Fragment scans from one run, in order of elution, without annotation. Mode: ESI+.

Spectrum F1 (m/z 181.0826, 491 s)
(56.963,2)|(84.960,100)|(84.994,2)|(88.952,5)|(93.014,7)|(104.957,7)|(106.971,5)|(108.996,8)|(113.094,6)|(114.989,6)|(116.929,9)|(116.973,7)|(119.007,6)|(121.008,11)|(121.025,3)|(121.101,4)|(126.968,3)|(134.911,12)|(134.953,3)|(139.095,3)|(139.931,8)|(148.999,19)|(150.962,14)|(152.900,4)|(162.901,9)|(163.015,6)|(163.930,3)|(163.943,2)

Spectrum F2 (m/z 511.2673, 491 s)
(120.082,1)|(186.034,2)|(189.030,3)|(199.092,4)|(219.075,3)|(228.060,2)|(295.907,1)|(328.993,2)|(333.023,2)|(341.112,2)|(354.815,3)|(355.197,4)|(406.777,2)|(406.810,2)|(414.168,1)|(414.838,2)|(421.202,1)|(428.815,1)|(435.218,15)|(451.225,2)|(461.227,1)|(462.826,1)|(473.159,4)|(474.788,2)|(474.813,1)|(479.238,16)|(493.245,1)|(511.262,100)

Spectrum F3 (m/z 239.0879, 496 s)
(81.947,3)|(174.949,12)|(174.998,1)|(175.955,5)|(176.952,7)|(206.953,4)|(210.973,6)|(220.876,8)|(239.088,100)

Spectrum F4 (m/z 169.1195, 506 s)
(85.024,10)|(88.942,7)|(88.998,19)|(93.066,4)|(94.956,2)|(104.992,17)|(107.081,4)|(107.095,1)|(108.969,4)|(118.918,11)|(118.939,1)|(119.009,35)|(130.874,1)|(133.021,13)|(133.042,1)|(133.904,3)|(136.929,100)|(136.980,1)|(137.018,6)|(138.983,8)|(139.007,1)

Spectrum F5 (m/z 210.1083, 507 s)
(67.000,34)|(84.958,58)|(102.943,12)|(134.918,32)|(134.961,35)|(137.058,53)|(158.954,6)|(164.898,57)|(164.954,3)|(165.936,19)|(166.938,41)|(173.956,16)|(175.145,5)|(179.930,38)|(192.035,14)|(192.137,23)|(192.860,54)|(210.108,100)

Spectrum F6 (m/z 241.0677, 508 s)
(56.965,100)|(61.008,78)|(84.956,38)|(105.034,38)|(111.078,12)|(143.061,51)|(144.069,99)|(155.107,28)|(159.064,26)|(163.030,41)|(165.053,13)|(171.044,24)|(174.910,92)|(176.986,39)|(181.047,84)|(183.968,48)|(190.936,70)|(190.969,57)|(191.934,15)|(195.105,21)|(199.077,37)|(205.013,32)|(206.975,49)|(208.904,24)|(210.980,58)|(220.952,21)|(222.946,62)|(223.141,14)

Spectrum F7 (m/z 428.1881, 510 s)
(64.943,3)|(79.052,7)|(170.050,7)|(181.046,3)|(188.997,7)|(203.052,23)|(210.107,20)|(210.786,1)|(212.991,3)|(240.903,2)|(248.124,100)|(248.937,1)|(250.140,27)|(252.052,2)|(281.040,3)|(333.122,3)|(340.199,5)|(349.988,3)|(350.110,5)|(352.141,1)|(369.087,5)|(374.910,7)|(377.425,1)|(383.280,7)|(387.866,4)|(409.883,5)|(412.193,3)|(428.183,39)

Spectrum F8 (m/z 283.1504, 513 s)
(139.071,19)|(169.045,4)|(176.869,7)|(185.888,9)|(194.926,9)|(195.132,14)|(199.925,7)|(200.929,7)|(200.959,13)|(204.915,8)|(208.934,10)|(214.944,19)|(218.939,29)|(219.133,3)|(221.085,6)|(222.113,3)|(232.976,24)|(235.136,3)|(237.106,9)|(241.867,19)|(247.107,2)|(248.098,4)|(251.117,6)|(264.937,11)|(265.136,29)|(276.893,3)|(279.818,2)|(283.150,100)

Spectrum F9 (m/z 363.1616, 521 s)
(71.086,5)|(132.905,9)|(134.096,6)|(141.047,11)|(182.906,7)|(191.098,7)|(217.938,4)|(223.100,4)|(268.918,12)|(268.959,6)|(269.966,5)|(280.918,7)|(281.126,11)|(284.849,5)|(286.976,4)|(298.895,7)|(312.908,7)|(312.941,6)|(313.012,6)|(313.910,6)|(327.891,5)|(331.175,25)|(333.149,100)|(334.151,6)|(344.856,4)|(345.171,9)|(361.140,27)|(363.162,60)

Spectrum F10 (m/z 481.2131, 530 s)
(67.015,20)|(170.093,5)|(200.098,10)|(201.102,4)|(203.089,4)|(227.082,9)|(229.066,11)|(270.898,5)|(273.095,21)|(303.102,7)|(317.119,12)|(318.126,9)|(325.025,4)|(345.148,5)|(361.147,15)|(372.653,12)|(375.195,7)|(377.198,4)|(378.005,5)|(391.191,5)|(393.010,5)|(397.783,6)|(410.849,7)|(435.217,59)|(449.195,7)|(449.227,8)|(463.214,17)|(481.219,100)

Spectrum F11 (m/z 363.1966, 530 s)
(57.070,6)|(96.032,17)|(111.043,11)|(135.077,6)|(210.882,10)|(211.070,6)|(227.089,5)|(232.968,7)|(233.068,7)|(243.121,6)|(245.099,13)|(258.099,8)|(271.110,6)|(280.848,7)|(289.123,6)|(294.327,8)|(294.900,7)|(298.891,5)|(303.883,9)|(304.351,19)|(308.973,6)|(312.914,10)|(316.893,12)|(331.172,65)|(331.835,5)|(344.852,27)|(353.653,8)|(363.196,100)

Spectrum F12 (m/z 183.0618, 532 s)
(56.963,4)|(106.955,7)|(136.931,55)|(136.983,1)|(141.825,2)|(141.939,1)|(150.927,2)|(150.994,3)|(151.034,24)|(151.991,6)|(152.019,1)|(154.970,2)|(163.019,5)|(164.933,8)|(164.959,1)|(165.022,4)|(165.050,15)|(165.094,5)|(166.969,1)|(183.062,100)

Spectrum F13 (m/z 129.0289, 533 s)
(54.984,3)|(56.942,23)|(60.986,1)|(68.981,14)|(72.934,6)|(79.015,12)|(83.047,5)|(84.959,20)|(85.024,7)|(96.895,5)|(97.003,100)|(98.052,1)|(99.898,1)|(99.967,4)|(100.953,31)|(109.022,9)

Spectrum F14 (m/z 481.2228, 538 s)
(111.040,6)|(142.120,7)|(170.087,13)|(184.066,7)|(193.047,6)|(200.100,5)|(227.084,14)|(257.135,14)|(258.102,12)|(259.116,9)|(273.127,11)|(287.142,6)|(287.162,6)|(315.139,11)|(333.151,15)|(359.156,9)|(384.216,10)|(384.957,13)|(387.678,9)|(396.873,6)|(407.114,5)|(421.205,8)|(439.493,12)|(449.193,11)|(449.234,6)|(451.176,6)|(463.213,19)|(481.224,100)

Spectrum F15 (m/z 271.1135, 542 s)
(79.052,11)|(80.052,9)|(82.004,8)|(95.916,2)|(145.186,1)|(160.045,21)|(160.077,2)|(160.931,7)|(188.908,4)|(188.939,12)|(188.967,2)|(190.900,4)|(203.041,11)|(206.929,2)|(206.959,3)|(224.909,5)|(234.937,2)|(252.907,2)|(255.109,11)|(255.142,1)|(271.114,100)

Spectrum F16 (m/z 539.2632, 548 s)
(81.031,2)|(82.037,2)|(97.025,2)|(100.110,2)|(111.081,2)|(113.061,1)|(127.034,3)|(149.097,2)|(158.058,2)|(163.075,2)|(168.171,2)|(169.085,2)|(170.051,2)|(170.089,2)|(185.097,2)|(219.106,3)|(261.161,2)|(288.169,3)|(289.127,3)|(389.176,2)|(444.221,2)|(444.317,3)|(470.843,2)|(500.284,1)|(501.288,2)|(507.241,22)|(508.241,2)|(539.265,100)

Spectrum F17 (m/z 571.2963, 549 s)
(80.055,5)|(99.025,2)|(123.080,2)|(133.100,3)|(165.088,3)|(200.097,4)|(201.128,2)|(244.127,2)|(246.153,2)|(259.089,2)|(274.145,2)|(283.100,2)|(290.149,4)|(453.193,2)|(467.954,6)|(475.842,2)|(488.765,2)|(497.223,19)|(498.228,5)|(507.275,4)|(508.275,2)|(509.256,2)|(523.263,2)|(539.259,2)|(553.280,100)|(553.775,2)|(554.275,2)|(571.304,53)

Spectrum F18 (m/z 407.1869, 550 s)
(84.078,5)|(131.082,5)|(140.042,10)|(140.082,9)|(152.054,5)|(225.075,4)|(289.148,7)|(293.797,3)|(313.009,2)|(316.780,4)|(322.333,7)|(324.833,8)|(339.834,3)|(344.018,5)|(345.121,5)|(349.126,3)|(357.838,4)|(361.177,3)|(363.091,5)|(375.192,10)|(377.175,100)|(389.111,4)|(389.148,6)|(389.169,4)|(389.238,3)|(405.169,56)|(405.411,3)|(407.184,64)

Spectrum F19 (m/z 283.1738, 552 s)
(87.041,4)|(89.056,2)|(133.084,4)|(202.969,2)|(227.087,8)|(232.960,1)|(233.947,4)|(237.019,2)|(240.900,6)|(250.908,11)|(250.960,7)|(251.023,1)|(251.074,7)|(251.877,3)|(252.038,8)|(265.903,6)|(265.923,11)|(265.973,1)|(280.901,1)|(283.173,100)

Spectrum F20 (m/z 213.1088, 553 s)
(58.958,20)|(84.958,82)|(84.978,4)|(95.087,31)|(97.012,8)|(97.066,48)|(98.021,26)|(110.988,7)|(132.921,14)|(133.010,56)|(134.942,57)|(134.967,7)|(135.078,10)|(150.959,18)|(151.054,19)|(151.916,7)|(153.085,14)|(174.935,18)|(174.985,62)|(177.032,100)|(177.068,5)|(180.903,10)|(180.987,7)|(182.199,5)|(184.959,6)|(194.913,10)|(199.885,25)

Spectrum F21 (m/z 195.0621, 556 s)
(60.984,13)|(72.936,10)|(84.959,100)|(85.008,2)|(85.017,1)|(88.978,4)|(93.012,19)|(93.033,1)|(98.987,12)|(107.083,6)|(116.931,11)|(130.954,19)|(130.977,3)|(142.944,10)|(144.924,1)|(145.003,10)|(147.021,41)|(148.957,6)|(150.947,2)|(153.093,9)|(162.970,11)|(176.898,26)|(176.948,5)

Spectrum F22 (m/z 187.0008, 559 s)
(61.038,14)|(88.955,14)|(124.962,15)|(136.928,8)|(138.988,3)|(139.020,4)|(154.941,12)|(154.999,12)|(155.066,3)|(155.100,2)|(168.956,33)|(169.000,8)|(177.948,15)|(186.999,100)

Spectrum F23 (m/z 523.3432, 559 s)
(55.052,3)|(72.078,6)|(81.031,7)|(87.042,5)|(107.082,8)|(112.035,4)|(149.092,6)|(155.071,6)|(169.096,7)|(217.135,3)|(227.173,4)|(234.134,7)|(245.027,4)|(271.116,6)|(279.075,4)|(287.197,4)|(321.120,5)|(361.139,3)|(375.121,3)|(409.170,8)|(411.817,5)|(413.866,3)|(417.818,6)|(436.719,3)|(469.233,3)|(477.843,8)|(491.320,48)|(523.345,100)

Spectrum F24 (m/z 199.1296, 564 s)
(74.928,2)|(84.959,33)|(100.108,16)|(100.971,19)|(100.991,4)|(107.085,22)|(120.953,31)|(120.994,2)|(122.968,15)|(128.106,19)|(128.153,1)|(132.953,7)|(135.018,22)|(136.982,23)|(141.990,9)|(150.964,18)|(150.998,9)|(166.959,18)|(180.918,6)|(180.969,4)|(181.011,5)|(199.129,100)

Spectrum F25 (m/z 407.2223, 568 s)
(59.048,2)|(84.079,3)|(109.059,6)|(155.065,8)|(171.108,3)|(178.947,1)|(185.074,2)|(201.030,3)|(216.100,2)|(226.901,5)|(271.105,4)|(277.138,2)|(291.115,1)|(295.037,5)|(302.109,4)|(310.894,2)|(320.924,1)|(325.364,11)|(328.895,2)|(329.832,2)|(333.147,2)|(334.855,1)|(350.194,2)|(370.875,2)|(375.201,29)|(377.169,1)|(389.147,2)|(407.223,100)

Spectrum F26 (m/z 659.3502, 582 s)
(69.071,4)|(79.055,4)|(81.032,9)|(85.059,4)|(97.064,3)|(105.070,4)|(131.085,5)|(132.091,3)|(161.105,6)|(199.088,3)|(247.140,5)|(272.133,4)|(273.129,3)|(277.094,3)|(284.181,4)|(300.674,3)|(377.689,3)|(394.405,3)|(401.239,4)|(428.006,3)|(523.607,5)|(581.320,3)|(585.276,39)|(595.325,5)|(599.990,3)|(641.332,100)|(642.335,13)|(659.358,83)

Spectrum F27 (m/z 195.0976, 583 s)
(58.960,14)|(84.959,100)|(84.994,1)|(129.066,11)|(130.953,15)|(136.045,6)|(142.945,14)|(147.019,1)|(150.951,15)|(162.935,6)|(177.023,5)|(195.100,40)

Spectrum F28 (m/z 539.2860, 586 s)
(55.053,99)|(57.032,32)|(76.082,25)|(81.031,37)|(81.068,22)|(83.050,100)|(84.050,71)|(93.071,49)|(109.064,43)|(159.078,31)|(187.112,33)|(193.097,40)|(193.115,29)|(201.123,23)|(209.115,28)|(224.100,46)|(244.145,31)|(291.156,23)|(323.144,23)|(328.181,25)|(331.128,37)|(332.064,29)|(387.224,24)|(401.232,22)|(444.758,28)|(467.803,39)|(507.234,32)|(509.251,27)

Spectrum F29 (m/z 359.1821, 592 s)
(134.831,1)|(276.152,2)|(308.933,1)|(326.946,2)|(326.961,2)|(327.275,1)|(327.943,1)|(331.654,2)|(351.204,4)|(351.699,1)|(359.182,100)

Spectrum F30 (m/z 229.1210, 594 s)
(58.064,34)|(81.071,38)|(81.112,3)|(83.084,24)|(91.052,18)|(91.071,4)|(132.904,16)|(132.926,1)|(136.012,5)|(145.012,7)|(149.852,2)|(155.022,7)|(156.140,8)|(164.901,17)|(196.984,17)|(210.903,11)|(210.962,4)|(210.999,11)|(211.026,2)|(223.822,19)|(229.120,100)

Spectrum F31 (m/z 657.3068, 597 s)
(82.944,2)|(107.049,1)|(122.064,2)|(203.103,2)|(249.145,3)|(357.221,2)|(584.350,4)|(609.704,5)|(614.729,2)|(616.118,4)|(632.942,4)|(640.047,4)|(646.655,4)|(646.859,4)|(647.791,4)|(648.252,1)|(649.807,4)|(649.977,5)|(651.486,4)|(653.901,4)|(654.613,4)|(654.913,4)|(655.099,5)|(655.228,4)|(655.305,6)|(655.393,1)|(655.790,10)|(657.305,100)

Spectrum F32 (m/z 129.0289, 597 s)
(56.943,29)|(68.979,4)|(72.935,6)|(74.927,8)|(76.998,9)|(77.036,10)|(79.012,61)|(79.038,3)|(84.961,21)|(85.010,3)|(95.003,2)|(97.003,100)|(100.931,16)|(100.967,11)|(107.005,5)|(109.025,15)

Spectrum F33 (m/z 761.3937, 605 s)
(549.108,3)|(719.831,4)|(742.173,1)|(748.378,3)|(749.383,2)|(749.707,3)|(751.629,4)|(752.434,5)|(755.307,4)|(755.564,4)|(756.115,2)|(756.600,4)|(757.357,4)|(758.298,4)|(758.734,5)|(759.187,13)|(759.272,1)|(759.430,7)|(759.488,3)|(759.530,4)|(759.618,5)|(761.393,100)

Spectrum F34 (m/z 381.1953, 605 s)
(317.677,1)|(349.018,1)|(368.880,3)|(373.170,1)|(373.211,5)|(373.716,3)|(381.195,100)

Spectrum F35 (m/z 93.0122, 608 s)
(60.987,14)|(75.001,18)|(84.958,8)|(93.012,100)

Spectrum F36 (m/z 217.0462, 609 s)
(58.960,22)|(96.935,15)|(112.989,5)|(131.050,44)|(136.930,15)|(136.981,30)|(138.929,13)|(141.985,30)|(142.911,42)|(143.082,24)|(152.978,5)|(153.022,6)|(153.963,6)|(160.187,5)|(166.994,100)|(170.857,2)|(170.935,28)|(172.132,6)|(173.032,50)|(184.955,11)|(185.022,26)|(186.969,15)|(188.941,57)|(188.980,5)|(189.008,2)|(198.925,41)|(199.184,20)

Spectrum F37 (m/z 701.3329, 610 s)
(237.146,4)|(357.204,2)|(574.329,6)|(602.060,4)|(669.316,6)|(669.412,6)|(673.944,6)|(679.397,2)|(683.628,1)|(685.226,6)|(691.707,6)|(691.824,7)|(692.386,3)|(692.812,3)|(693.405,2)|(693.603,2)|(697.194,5)|(698.549,6)|(698.674,7)|(698.972,6)|(699.203,6)|(699.500,10)|(699.531,9)|(699.593,8)|(699.652,8)|(699.732,2)|(701.334,100)

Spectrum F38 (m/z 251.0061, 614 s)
(117.085,3)|(170.948,1)|(204.999,3)|(219.014,15)|(232.924,5)|(234.998,7)|(251.006,100)

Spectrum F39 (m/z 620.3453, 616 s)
(554.324,4)|(560.916,4)|(597.789,4)|(603.110,4)|(605.266,3)|(607.664,3)|(609.422,4)|(610.896,4)|(611.844,5)|(612.984,4)|(614.518,4)|(614.695,5)|(614.984,4)|(615.035,5)|(615.272,4)|(615.549,4)|(615.922,4)|(616.090,4)|(616.281,7)|(616.639,4)|(616.964,4)|(617.463,4)|(618.103,6)|(618.310,8)|(618.700,10)|(620.347,100)

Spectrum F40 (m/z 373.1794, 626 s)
(232.954,1)|(259.161,4)|(309.090,2)|(319.180,1)|(326.841,1)|(327.057,1)|(337.800,1)|(340.995,1)|(341.101,1)|(355.966,4)|(367.760,4)|(373.180,100)

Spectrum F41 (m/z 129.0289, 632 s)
(52.945,5)|(56.942,20)|(56.965,10)|(68.981,8)|(71.012,6)|(75.001,12)|(79.014,15)|(80.995,12)|(81.068,9)|(84.959,9)|(85.021,10)|(85.954,7)|(85.971,2)|(97.004,100)|(97.045,1)|(100.929,10)|(101.020,3)|(105.136,1)|(115.018,18)|(115.049,2)

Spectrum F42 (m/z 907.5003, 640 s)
(123.078,1)|(536.791,3)|(774.932,3)|(775.269,4)|(813.768,1)|(852.418,2)|(858.425,5)|(872.596,3)|(872.741,4)|(879.659,3)|(885.977,1)|(888.528,7)|(888.695,2)|(890.078,4)|(890.650,1)|(892.619,2)|(901.635,1)|(902.150,1)|(902.472,1)|(902.745,4)|(903.183,4)|(903.264,1)|(904.726,5)|(904.824,1)|(905.494,7)|(905.599,6)|(905.722,5)|(907.501,100)

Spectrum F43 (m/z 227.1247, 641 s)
(79.053,26)|(84.957,100)|(118.916,6)|(127.071,11)|(144.960,32)|(147.062,29)|(150.071,45)|(150.094,12)|(150.128,2)|(151.921,5)|(161.032,7)|(162.904,18)|(162.930,8)|(163.036,33)|(165.949,34)|(174.961,8)|(177.030,49)|(179.016,6)|(191.142,21)|(194.935,8)|(194.969,31)|(195.084,6)|(208.933,45)

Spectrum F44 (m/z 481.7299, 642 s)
(82.979,3)|(145.017,4)|(187.094,5)|(189.042,16)|(233.068,44)|(234.072,7)|(277.093,12)|(278.098,4)|(303.112,6)|(321.121,4)|(326.654,4)|(348.157,4)|(348.666,6)|(361.173,4)|(361.674,3)|(370.171,12)|(370.673,3)|(375.196,3)|(383.180,4)|(391.996,3)|(392.186,14)|(414.202,5)|(414.699,4)|(436.210,30)|(458.225,100)|(458.726,66)|(459.225,15)|(463.251,3)

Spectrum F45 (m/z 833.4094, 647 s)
(51.022,1)|(79.056,1)|(742.304,2)|(748.609,5)|(781.983,2)|(785.892,2)|(807.979,5)|(808.108,1)|(826.736,5)|(827.727,5)|(828.365,5)|(829.589,5)|(830.342,5)|(830.537,7)|(830.762,6)|(831.022,1)|(831.043,1)|(831.615,5)|(831.762,6)|(833.409,100)

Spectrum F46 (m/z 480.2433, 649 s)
(73.030,14)|(89.056,6)|(104.108,18)|(111.041,24)|(189.043,14)|(230.136,7)|(233.071,57)|(243.119,17)|(250.139,22)|(277.093,6)|(282.091,16)|(304.722,5)|(331.675,12)|(388.668,15)|(392.184,19)|(392.679,7)|(405.193,5)|(410.175,12)|(415.875,7)|(419.220,22)|(427.199,16)|(435.215,8)|(436.212,29)|(436.712,12)|(457.216,14)|(458.221,43)|(464.743,9)|(480.245,100)

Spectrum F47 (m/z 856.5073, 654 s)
(606.626,3)|(684.431,6)|(748.824,3)|(800.024,3)|(817.706,3)|(823.307,3)|(837.180,3)|(846.092,3)|(846.622,4)|(848.109,3)|(848.801,3)|(850.617,4)|(851.223,4)|(851.657,3)|(851.962,3)|(852.992,4)|(853.119,4)|(854.064,3)|(854.098,3)|(854.347,3)|(854.451,4)|(854.631,4)|(854.993,5)|(856.505,100)

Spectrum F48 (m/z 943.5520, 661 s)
(738.573,9)|(833.855,9)|(842.746,9)|(843.320,9)|(860.289,9)|(877.476,9)|(877.789,9)|(885.630,9)|(893.203,9)|(901.299,7)|(925.465,9)|(931.446,6)|(933.312,7)|(934.715,7)|(937.939,11)|(939.024,8)|(939.839,9)|(940.014,7)|(940.207,9)|(940.381,9)|(940.877,7)|(940.932,8)|(941.161,9)|(941.208,19)|(941.387,7)|(941.602,6)|(941.839,15)|(943.566,100)

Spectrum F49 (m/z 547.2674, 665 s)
(277.093,1)|(524.262,22)|(524.767,7)|(536.774,2)|(543.907,3)|(547.268,100)

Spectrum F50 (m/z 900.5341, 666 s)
(141.089,2)|(175.114,2)|(504.828,2)|(662.016,2)|(665.598,6)|(712.406,2)|(782.308,3)|(796.677,6)|(797.569,6)|(798.566,3)|(817.913,6)|(843.128,6)|(847.841,6)|(847.908,2)|(868.398,2)|(887.799,6)|(888.964,2)|(893.974,6)|(895.443,4)|(896.064,6)|(897.406,6)|(897.731,6)|(898.508,5)|(898.622,2)|(898.906,12)|(899.029,3)|(900.531,100)

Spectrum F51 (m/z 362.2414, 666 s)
(55.053,7)|(100.111,17)|(110.061,19)|(145.018,16)|(209.161,22)|(209.176,12)|(210.147,17)|(210.168,8)|(240.152,7)|(276.718,9)|(281.692,5)|(285.163,13)|(294.175,8)|(298.705,8)|(299.209,23)|(326.277,6)|(343.233,64)|(343.300,12)|(343.737,26)|(344.231,17)|(344.310,15)|(352.240,100)|(352.272,23)|(352.312,5)|(352.744,51)|(352.872,4)|(353.238,17)|(362.241,89)

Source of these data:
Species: Mus musculus
Mass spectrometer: 6545 Q-TOF LC/MS
Study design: Bronchoalveolar lavage fluid from mice with or without induced acute respiratory distress syndrome was analysed by untargeted metabolomics. ARDS mice were treated with engineered extracellular vesicles carrying IL-10 or IL-4, and compared with sham-treated and LPS-only mice and with healthy controls.
Extract: chloroform-methanol-water (1:3:1)
Material: bronchoalveolar lavage fluid
Health: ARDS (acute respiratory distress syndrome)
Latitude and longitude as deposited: 40.00 N, 83.02 W
Treatment: IL-4 engineered extracellular vesicles
Study: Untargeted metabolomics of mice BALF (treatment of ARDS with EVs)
